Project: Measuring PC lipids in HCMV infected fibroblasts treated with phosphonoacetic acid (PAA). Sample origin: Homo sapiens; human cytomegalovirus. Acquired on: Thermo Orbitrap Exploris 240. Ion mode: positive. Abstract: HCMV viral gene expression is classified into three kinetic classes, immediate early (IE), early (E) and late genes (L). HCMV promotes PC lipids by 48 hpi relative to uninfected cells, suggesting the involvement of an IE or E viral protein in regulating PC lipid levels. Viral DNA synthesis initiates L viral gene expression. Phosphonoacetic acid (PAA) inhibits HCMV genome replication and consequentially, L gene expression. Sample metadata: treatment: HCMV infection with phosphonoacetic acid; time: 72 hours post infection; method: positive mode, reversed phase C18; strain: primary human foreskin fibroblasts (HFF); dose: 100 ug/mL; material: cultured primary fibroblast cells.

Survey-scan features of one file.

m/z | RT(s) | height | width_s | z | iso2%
902.8168 | 680 | 9.7e4 | 19 | - | -
453.3669 | 680 | 9.5e4 | 31 | - | -
488.8723 | 680 | 8.7e4 | 27 | - | -
878.8167 | 681 | 5.2e5 | 7 | 1 | 20
836.7702 | 681 | 4.8e5 | 7 | 1 | -
864.8010 | 681 | 3.2e5 | 6 | 1 | -
201.2042 | 681 | 1.2e5 | 50 | - | -
799.6788 | 681 | 1.1e5 | 6 | - | -
423.3260 | 681 | 8.8e4 | 70 | - | -
468.0052 | 681 | 7.3e4 | 10 | - | -
862.6471 | 681 | 6.6e4 | 4 | - | -
850.7854 | 682 | 2.8e5 | 8 | 1 | -
868.7388 | 682 | 1.2e5 | 13 | - | -
237.1963 | 682 | 7.2e4 | 9 | - | -
278.2454 | 682 | 6.3e4 | 6 | - | -
531.4622 | 682 | 6.2e4 | 13 | - | -
294.9388 | 683 | 2.0e5 | 221 | - | -
532.3994 | 683 | 1.5e5 | 45 | - | -
982.8197 | 683 | 1.3e5 | 22 | 1 | -
282.2216 | 685 | 1.5e5 | 35 | - | -
906.2591 | 685 | 9.4e4 | 29 | - | -
719.4361 | 685 | 8.7e4 | 8 | - | -
626.2823 | 685 | 8.6e4 | 38 | - | -
311.2346 | 685 | 7.5e4 | 23 | - | -
844.7391 | 686 | 1.9e5 | 9 | 1 | -
738.5494 | 686 | 1.1e5 | 91 | - | -
213.2042 | 686 | 8.1e4 | 13 | - | -
479.4077 | 686 | 7.9e4 | 9 | - | -
244.2272 | 686 | 7.4e4 | 14 | - | -
700.2536 | 686 | 7.1e4 | 7 | - | -
890.8165 | 687 | 3.6e5 | 9 | 1 | -
876.8017 | 687 | 3.1e5 | 9 | 1 | -
825.6945 | 687 | 1.8e5 | 10 | 1 | -
559.4934 | 687 | 1.1e5 | 37 | - | -
936.8022 | 687 | 1.1e5 | 5 | - | -
886.7866 | 687 | 9.8e4 | 9 | - | -
526.1715 | 687 | 9.0e4 | 14 | - | -
562.4461 | 687 | 7.8e4 | 11 | - | -
904.8324 | 688 | 5.5e5 | 10 | 1 | 25
862.7855 | 688 | 4.9e5 | 8 | 1 | -
894.7542 | 688 | 2.6e5 | 8 | 1 | -
782.7225 | 688 | 1.4e5 | 6 | - | -
978.8487 | 688 | 1.2e5 | 5 | 1 | -
928.8330 | 688 | 9.2e4 | 13 | 1 | -
800.5948 | 688 | 7.5e4 | 13 | - | -
981.8678 | 688 | 7.4e4 | 6 | - | -
815.6998 | 688 | 7.0e4 | 7 | - | -
872.6506 | 689 | 7.9e4 | 6 | - | -
517.4464 | 689 | 7.8e4 | 12 | - | -
453.4777 | 689 | 6.9e4 | 12 | - | -
730.6496 | 690 | 2.2e5 | 5 | 1 | -
744.6648 | 690 | 1.6e5 | 5 | - | -
772.6964 | 690 | 1.5e5 | 5 | - | -
688.6028 | 691 | 4.7e5 | 6 | 1 | -
560.8709 | 691 | 6.9e4 | 25 | - | -
862.6466 | 691 | 6.4e4 | 14 | - | -
1498.4088 | 692 | 6.4e5 | 5 | - | -
870.7543 | 692 | 3.9e5 | 9 | 1 | -
955.8513 | 692 | 1.9e5 | 9 | - | -
1526.4224 | 692 | 1.6e5 | 4 | 1 | -
547.4183 | 692 | 1.1e5 | 13 | - | -
760.8219 | 692 | 8.8e4 | 34 | - | -
926.8172 | 692 | 8.6e4 | 10 | - | -
927.8220 | 692 | 8.2e4 | 7 | - | -
758.6805 | 692 | 7.2e4 | 5 | - | -
727.5061 | 692 | 6.2e4 | 7 | - | -
912.8015 | 693 | 1.8e5 | 8 | 1 | -
1525.4230 | 693 | 1.0e5 | 4 | - | -
893.8361 | 693 | 8.9e4 | 5 | - | -
318.2445 | 693 | 8.4e4 | 36 | - | -
520.4358 | 693 | 6.5e4 | 26 | - | -
846.7545 | 694 | 7.9e5 | 11 | 1 | -
930.8481 | 694 | 4.6e5 | 11 | 1 | 21
902.8169 | 694 | 1.9e5 | 11 | 1 | -
447.3465 | 694 | 9.5e4 | 29 | - | -
444.4048 | 694 | 8.6e4 | 18 | - | -
394.3465 | 694 | 8.6e4 | 21 | - | -
217.1071 | 694 | 7.9e4 | 20 | - | -
821.1914 | 694 | 6.9e4 | 13 | - | -
888.8015 | 695 | 3.4e5 | 12 | 1 | -
916.8321 | 695 | 2.5e5 | 12 | 1 | -
808.7388 | 695 | 2.5e5 | 7 | 1 | -
654.3135 | 695 | 1.7e5 | 4 | - | -
236.1726 | 695 | 1.1e5 | 16 | - | -
531.4622 | 695 | 6.7e4 | 7 | - | -
722.6809 | 696 | 5.2e5 | 5 | 1 | -
643.5424 | 696 | 5.1e5 | 5 | 1 | -
638.5870 | 696 | 2.7e5 | 5 | 1 | -
708.6650 | 696 | 2.6e5 | 5 | 1 | -
921.7731 | 696 | 1.9e5 | 9 | - | -
695.6528 | 696 | 1.6e5 | 4 | - | -
920.7701 | 696 | 1.6e5 | 11 | - | -
851.7100 | 696 | 1.4e5 | 8 | 1 | -
939.8204 | 696 | 1.2e5 | 8 | - | -
962.8176 | 696 | 1.1e5 | 7 | - | -
206.1903 | 696 | 9.1e4 | 75 | - | -
1004.8646 | 696 | 8.7e4 | 11 | - | -
680.6338 | 697 | 4.5e5 | 5 | 1 | -
694.6500 | 697 | 2.2e5 | 6 | - | -
258.1799 | 697 | 1.3e5 | 73 | - | -
468.0048 | 697 | 7.6e4 | 8 | - | -
471.2246 | 697 | 7.4e4 | 9 | - | -
558.4512 | 698 | 6.2e4 | 19 | - | -
896.7696 | 700 | 4.5e5 | 11 | - | -
834.7543 | 700 | 3.2e5 | 9 | 1 | 29
876.8010 | 700 | 2.0e5 | 9 | - | -
919.8512 | 700 | 1.4e5 | 6 | - | -
419.3157 | 700 | 1.0e5 | 75 | - | -
778.5897 | 700 | 7.4e4 | 4 | - | -
669.5576 | 701 | 1.3e5 | 7 | - | -
467.4934 | 701 | 8.8e4 | 33 | - | -
838.7856 | 702 | 6.8e5 | 6 | 1 | 16
852.8015 | 702 | 4.4e5 | 5 | 1 | 23
866.8131 | 702 | 4.1e5 | 12 | 1 | -
664.6028 | 702 | 3.1e5 | 9 | 1 | -
801.6937 | 702 | 2.7e5 | 4 | - | -
706.6494 | 702 | 1.9e5 | 4 | 1 | -
748.6965 | 702 | 1.7e5 | 7 | 1 | -
240.2322 | 702 | 8.3e4 | 49 | - | -
463.4259 | 702 | 6.8e4 | 8 | - | -
619.5424 | 703 | 6.7e5 | 5 | 1 | -
914.8173 | 703 | 3.0e5 | 17 | - | -
720.6654 | 703 | 1.5e5 | 9 | 1 | -
946.7858 | 703 | 1.5e5 | 13 | - | -
680.7028 | 703 | 1.3e5 | 20 | - | -
699.2557 | 703 | 9.3e4 | 8 | - | -
577.4210 | 703 | 8.7e4 | 32 | - | -
741.6293 | 704 | 6.5e5 | 5 | 1 | -
735.5474 | 704 | 5.0e5 | 5 | - | -
1104.8956 | 704 | 1.8e5 | 5 | - | -
697.5915 | 704 | 1.8e5 | 4 | - | -
1109.8511 | 704 | 1.5e5 | 4 | - | -
546.4516 | 704 | 1.1e5 | 31 | - | -
624.2358 | 704 | 1.0e5 | 32 | - | -
700.2531 | 704 | 9.6e4 | 11 | - | -
570.4574 | 704 | 8.9e4 | 70 | - | -
526.4308 | 705 | 1.1e5 | 36 | - | -
738.5494 | 705 | 1.0e5 | 6 | - | -
562.4466 | 705 | 1.0e5 | 22 | - | -
468.3891 | 706 | 9.3e4 | 8 | - | -
687.2005 | 706 | 8.5e4 | 18 | - | -
804.5464 | 707 | 5.7e5 | 547 | - | -
952.8328 | 707 | 1.4e5 | 19 | - | -
871.6474 | 707 | 1.4e5 | 8 | - | -
660.6141 | 707 | 8.5e4 | 13 | - | -
1573.4282 | 708 | 6.4e5 | 5 | 1 | 104
827.7097 | 708 | 5.9e5 | 8 | 1 | -
897.7734 | 708 | 3.4e5 | 7 | - | -
843.6835 | 708 | 3.1e5 | 6 | 1 | -
819.5169 | 708 | 2.9e5 | 66 | - | -
860.7698 | 708 | 2.8e5 | 12 | 1 | -
297.2187 | 708 | 1.8e5 | 9 | - | -
938.8167 | 708 | 1.8e5 | 19 | - | -
1600.4397 | 708 | 1.8e5 | 4 | 1 | -
903.7399 | 708 | 1.2e5 | 5 | - | -
467.3822 | 708 | 9.7e4 | 9 | - | -
967.8514 | 708 | 9.1e4 | 16 | - | -
488.8725 | 708 | 9.1e4 | 6 | - | -
724.5338 | 708 | 8.8e4 | 8 | - | -
710.6809 | 709 | 6.0e5 | 6 | 1 | -
1263.1715 | 709 | 4.9e5 | 5 | 1 | -
661.5318 | 709 | 3.9e5 | 6 | 1 | -
1572.4284 | 709 | 3.8e5 | 6 | - | -
981.8675 | 709 | 1.7e5 | 15 | - | -
901.7253 | 709 | 1.1e5 | 8 | - | -
283.2629 | 709 | 1.1e5 | 32 | - | -
312.3260 | 709 | 1.1e5 | 26 | - | -
695.7212 | 709 | 9.3e4 | 6 | - | -
530.4205 | 709 | 8.8e4 | 7 | - | -
696.6655 | 710 | 8.1e5 | 5 | 1 | -
1268.1270 | 710 | 4.6e5 | 4 | 1 | 67
1035.8343 | 710 | 2.3e5 | 5 | 1 | -
1318.1447 | 710 | 1.3e5 | 4 | - | -
695.5736 | 710 | 7.2e5 | 6 | 1 | -
711.5474 | 710 | 2.1e5 | 5 | - | -
910.7857 | 710 | 9.7e4 | 6 | - | -
624.8469 | 710 | 7.7e4 | 7 | - | -
872.7701 | 711 | 7.9e5 | 17 | 1 | -
760.6941 | 711 | 6.0e5 | 9 | 1 | -
515.8910 | 711 | 1.0e5 | 81 | - | -
869.6995 | 712 | 3.1e5 | 9 | 1 | -
915.8206 | 712 | 2.1e5 | 7 | - | -
928.8330 | 712 | 2.0e5 | 9 | 1 | -
877.7256 | 712 | 1.6e5 | 13 | - | -
943.8513 | 712 | 1.4e5 | 20 | - | -
562.4019 | 712 | 1.1e5 | 39 | - | -
439.4620 | 712 | 1.0e5 | 43 | - | -
946.8426 | 712 | 9.9e4 | 4 | - | -
300.0721 | 712 | 8.6e4 | 11 | - | -
964.8329 | 713 | 3.8e5 | 6 | 1 | -
1006.8795 | 713 | 3.5e5 | 6 | 1 | -
979.8524 | 713 | 2.1e5 | 7 | - | -
362.9262 | 713 | 1.9e5 | 30 | - | -
289.2097 | 713 | 1.4e5 | 34 | - | -
1244.0037 | 713 | 9.4e4 | 5 | - | -
761.5893 | 713 | 8.8e4 | 9 | - | -
911.7882 | 713 | 8.1e4 | 7 | - | -
810.7539 | 714 | 4.5e5 | 5 | 1 | -
992.8636 | 714 | 2.6e5 | 10 | 1 | -
978.8483 | 714 | 2.1e5 | 7 | - | -
927.7414 | 714 | 2.0e5 | 6 | - | -
520.3995 | 714 | 1.3e5 | 51 | - | -
492.8838 | 714 | 1.1e5 | 21 | - | -
697.5893 | 715 | 7.5e5 | 5 | 1 | -
721.5893 | 715 | 7.2e5 | 5 | 1 | -
776.7274 | 715 | 7.1e5 | 6 | 1 | -
748.6967 | 715 | 6.3e5 | 5 | 1 | -
786.7121 | 715 | 6.2e5 | 6 | 1 | -
854.7284 | 715 | 5.1e5 | 9 | 1 | -
743.6448 | 715 | 3.5e5 | 5 | - | -
852.8017 | 715 | 1.2e5 | 6 | - | -
482.4047 | 715 | 1.1e5 | 92 | - | -
887.7890 | 715 | 9.7e4 | 14 | - | -
788.6151 | 715 | 6.9e4 | 8 | - | -
762.7121 | 716 | 4.5e5 | 7 | 1 | -
678.6182 | 716 | 2.4e5 | 5 | - | -
720.6659 | 716 | 1.8e5 | 4 | - | -
972.8011 | 716 | 1.3e5 | 16 | - | -
419.3157 | 716 | 7.2e4 | 15 | - | -
262.1517 | 716 | 6.4e4 | 8 | - | -
948.7800 | 717 | 6.8e5 | 4 | 1 | -
940.8323 | 717 | 6.1e5 | 7 | 1 | -
687.5471 | 717 | 4.0e5 | 5 | 1 | -
1061.8508 | 717 | 2.6e5 | 7 | 1 | -
1315.2036 | 717 | 1.7e5 | 4 | 1 | -
1320.1597 | 717 | 1.6e5 | 5 | - | -
640.2976 | 717 | 1.5e5 | 21 | - | -
1056.8943 | 717 | 1.2e5 | 9 | - | -
379.9164 | 717 | 1.2e5 | 41 | - | -
982.8789 | 718 | 7.0e5 | 8 | 1 | -
948.8020 | 718 | 5.1e5 | 8 | 1 | -
968.8622 | 718 | 4.7e5 | 7 | 1 | -
903.7411 | 718 | 3.5e5 | 7 | 1 | -
895.7147 | 718 | 2.8e5 | 8 | 1 | -
990.8259 | 718 | 1.7e5 | 3 | - | -
1032.8945 | 718 | 1.5e5 | 6 | - | -
1032.8760 | 718 | 1.4e5 | 5 | - | -
633.5577 | 718 | 1.4e5 | 8 | - | -
649.5912 | 718 | 1.2e5 | 7 | - | -
518.3838 | 718 | 1.0e5 | 12 | - | -
724.5337 | 718 | 1.0e5 | 13 | - | -
453.3669 | 718 | 8.9e4 | 11 | - | -
533.4391 | 718 | 8.5e4 | 10 | - | -
879.7407 | 719 | 6.2e5 | 8 | 1 | 24
954.8487 | 719 | 4.6e5 | 7 | 1 | -
920.8593 | 719 | 4.1e5 | 13 | 1 | -
919.7154 | 719 | 1.5e5 | 5 | - | -
778.5543 | 719 | 9.7e4 | 9 | - | -
871.6474 | 719 | 9.2e4 | 5 | - | -
210.1853 | 719 | 6.2e4 | 11 | - | -
836.7701 | 720 | 7.9e5 | 7 | 1 | 16
878.8173 | 720 | 3.6e5 | 6 | - | -
841.7253 | 720 | 1.1e5 | 5 | - | -
610.6244 | 720 | 9.8e4 | 10 | - | -
994.8794 | 721 | 4.2e5 | 9 | - | -
990.8491 | 721 | 1.7e5 | 11 | - | -
311.2345 | 721 | 9.0e4 | 15 | - | -
953.7589 | 721 | 8.4e4 | 6 | - | -
699.2553 | 721 | 8.4e4 | 10 | - | -
966.8481 | 722 | 5.8e5 | 9 | 1 | -
929.7561 | 722 | 3.0e5 | 7 | 1 | -
772.6965 | 723 | 7.8e5 | 6 | - | -
1008.8948 | 723 | 6.5e5 | 8 | 1 | -
980.8634 | 723 | 3.8e5 | 8 | 1 | -
1646.4479 | 723 | 3.8e5 | 4 | 1 | -
659.5737 | 723 | 3.5e5 | 7 | - | -
1675.4595 | 723 | 2.0e5 | 4 | 1 | -
886.7858 | 723 | 1.8e5 | 14 | - | -
624.8472 | 723 | 9.3e4 | 6 | - | -
786.7117 | 724 | 5.5e5 | 5 | 1 | 25
721.5891 | 724 | 5.1e5 | 5 | 1 | -
946.8778 | 724 | 4.8e5 | 9 | - | -
696.6658 | 724 | 3.2e5 | 6 | 1 | -
654.6183 | 724 | 2.7e5 | 6 | 1 | -
660.5772 | 724 | 2.5e5 | 5 | - | -
995.8828 | 724 | 2.5e5 | 9 | - | -
738.7086 | 724 | 2.4e5 | 10 | 1 | -
974.8165 | 724 | 2.1e5 | 17 | 1 | -
225.2092 | 724 | 1.3e5 | 34 | - | -
488.8724 | 724 | 1.2e5 | 14 | - | -
725.6994 | 724 | 1.0e5 | 5 | - | -
680.7025 | 724 | 9.2e4 | 8 | - | -
577.4208 | 724 | 7.2e4 | 8 | - | -
530.4203 | 724 | 6.6e4 | 10 | - | -
942.8479 | 725 | 6.0e5 | 16 | 1 | -
798.7120 | 725 | 2.4e5 | 5 | 1 | -
812.7280 | 725 | 2.0e5 | 4 | - | -
867.7414 | 725 | 1.9e5 | 8 | 1 | -
747.6050 | 725 | 1.7e5 | 5 | - | -
945.7305 | 725 | 1.6e5 | 9 | - | -
444.4046 | 725 | 8.5e4 | 11 | - | -
591.4360 | 725 | 7.5e4 | 9 | - | -
784.6964 | 726 | 3.6e5 | 6 | 1 | -
826.7437 | 726 | 3.2e5 | 6 | - | -
827.7468 | 726 | 2.8e5 | 4 | - | -
219.1743 | 726 | 2.4e5 | 67 | - | -
769.6607 | 726 | 1.1e5 | 6 | - | -
687.2013 | 726 | 8.0e4 | 14 | - | -
201.2043 | 726 | 7.7e4 | 9 | - | -
467.4935 | 726 | 7.0e4 | 9 | - | -
957.8669 | 727 | 2.9e5 | 9 | - | -
845.6993 | 727 | 1.7e5 | 5 | 1 | -
1006.8786 | 727 | 1.5e5 | 10 | 1 | -
520.4361 | 727 | 7.0e4 | 8 | - | -
829.7255 | 728 | 5.0e5 | 5 | 1 | -
912.8017 | 728 | 2.6e5 | 10 | 1 | -
993.8669 | 728 | 1.4e5 | 6 | - | -
560.4305 | 728 | 1.2e5 | 39 | - | -
611.1850 | 728 | 1.0e5 | 19 | - | -
946.7349 | 728 | 9.9e4 | 9 | - | -
221.1174 | 729 | 9.8e4 | 13 | - | -
559.4934 | 730 | 1.1e5 | 14 | - | -
425.4464 | 730 | 1.0e5 | 14 | - | -
726.5022 | 730 | 9.9e4 | 13 | - | -
888.8012 | 731 | 5.8e5 | 10 | 1 | -
956.8636 | 731 | 3.4e5 | 19 | - | -
518.3834 | 731 | 8.8e4 | 7 | - | -
261.1485 | 732 | 3.2e5 | 184 | - | -
713.5635 | 732 | 3.0e5 | 5 | 1 | -
566.8881 | 732 | 2.6e5 | 8 | - | -
1246.0190 | 732 | 1.9e5 | 4 | - | -
675.6073 | 732 | 1.7e5 | 5 | - | -
274.2741 | 732 | 1.0e5 | 28 | - | -
871.7152 | 733 | 6.9e5 | 6 | 1 | 24
680.6335 | 733 | 5.6e5 | 6 | 1 | -
1322.1730 | 733 | 4.5e5 | 5 | 1 | -
212.2009 | 733 | 4.1e5 | 699 | - | -
415.2723 | 733 | 3.1e5 | 15 | - | -
722.6815 | 733 | 2.4e5 | 6 | 1 | -
685.5899 | 733 | 1.8e5 | 4 | - | -
668.6944 | 733 | 1.1e5 | 5 | - | -
1897.7447 | 734 | 7.8e5 | 4 | - | -
698.6808 | 734 | 6.1e5 | 4 | - | -
663.5475 | 734 | 5.4e5 | 4 | - | -
713.6952 | 734 | 4.4e5 | 10 | - | -
1038.8542 | 734 | 2.9e5 | 4 | - | -
739.5787 | 735 | 3.4e5 | 4 | - | -
905.7568 | 735 | 3.0e5 | 10 | 1 | -
694.7176 | 735 | 1.8e5 | 6 | - | -
984.8947 | 736 | 8.0e5 | 19 | 1 | -
788.7277 | 736 | 7.4e5 | 6 | 1 | -
481.3984 | 736 | 2.3e5 | 36 | - | -
430.9135 | 736 | 5.1e5 | 466 | - | -
394.2935 | 736 | 1.8e5 | 35 | - | -
1721.4639 | 737 | 4.3e5 | 4 | 1 | -
639.6588 | 737 | 3.5e5 | 12 | - | -
472.4359 | 737 | 2.7e5 | 9 | - | -
256.0460 | 737 | 2.6e5 | 136 | - | -
1034.9103 | 737 | 2.5e5 | 19 | - | -
458.4204 | 737 | 2.0e5 | 20 | - | -
790.5588 | 737 | 1.4e5 | 16 | - | -
243.2107 | 738 | 7.0e5 | 5 | - | -
1970.8357 | 738 | 4.9e5 | 4 | - | -
997.8984 | 738 | 4.6e5 | 12 | - | -
682.6494 | 738 | 4.3e5 | 7 | - | -
259.2420 | 738 | 4.2e5 | 4 | - | -
233.2265 | 738 | 3.3e5 | 4 | - | -
273.2575 | 738 | 3.1e5 | 6 | - | -
809.5641 | 738 | 2.8e5 | 5 | - | -
228.2321 | 738 | 2.6e5 | 12 | - | -
506.4199 | 738 | 2.5e5 | 8 | - | -
566.5694 | 738 | 2.3e5 | 21 | - | -
313.2888 | 738 | 2.1e5 | 7 | - | -
436.3418 | 738 | 2.0e5 | 13 | - | -
203.1794 | 738 | 1.9e5 | 5 | - | -
1340.1629 | 739 | 8.0e5 | 5 | 1 | 64
651.6077 | 739 | 6.2e5 | 5 | 1 | -
838.7857 | 739 | 5.4e5 | 8 | 1 | -
257.2264 | 739 | 5.2e5 | 5 | - | -
287.2733 | 739 | 4.9e5 | 7 | - | -
976.8325 | 739 | 3.4e5 | 12 | 1 | -
371.3671 | 739 | 2.6e5 | 7 | - | -
367.3765 | 740 | 2.5e5 | 19 | - | -
538.5385 | 740 | 1.6e5 | 22 | - | -
914.8165 | 741 | 4.3e5 | 10 | 1 | -
748.6965 | 741 | 3.3e5 | 6 | - | -
1307.2349 | 741 | 2.8e5 | 4 | - | -
790.7442 | 741 | 1.9e5 | 6 | - | -
430.3889 | 741 | 1.6e5 | 18 | - | -
624.6404 | 742 | 4.1e5 | 220 | - | -
923.7457 | 742 | 3.7e5 | 7 | - | -
1345.2501 | 742 | 2.1e5 | 7 | 1 | -
968.8633 | 743 | 6.2e5 | 8 | 1 | -
996.8946 | 743 | 5.8e5 | 10 | - | -
982.8796 | 743 | 4.7e5 | 12 | 1 | -
931.7722 | 743 | 4.5e5 | 12 | 1 | -
947.7468 | 743 | 1.4e5 | 6 | - | -
786.7123 | 744 | 6.7e5 | 6 | 1 | -
828.7592 | 744 | 4.2e5 | 6 | 1 | -
749.6202 | 744 | 3.6e5 | 5 | 1 | -
800.7275 | 744 | 3.2e5 | 6 | - | -
814.7434 | 744 | 3.2e5 | 5 | 1 | -
801.7309 | 744 | 2.7e5 | 6 | 1 | -
453.3666 | 744 | 1.1e5 | 20 | - | -
558.4517 | 744 | 1.0e5 | 10 | - | -
611.1852 | 744 | 8.5e4 | 13 | - | -
626.2821 | 744 | 7.9e4 | 13 | - | -
949.8979 | 745 | 3.2e5 | 6 | - | -
1022.9096 | 745 | 3.1e5 | 8 | 1 | -
226.2166 | 745 | 1.5e5 | 16 | - | -
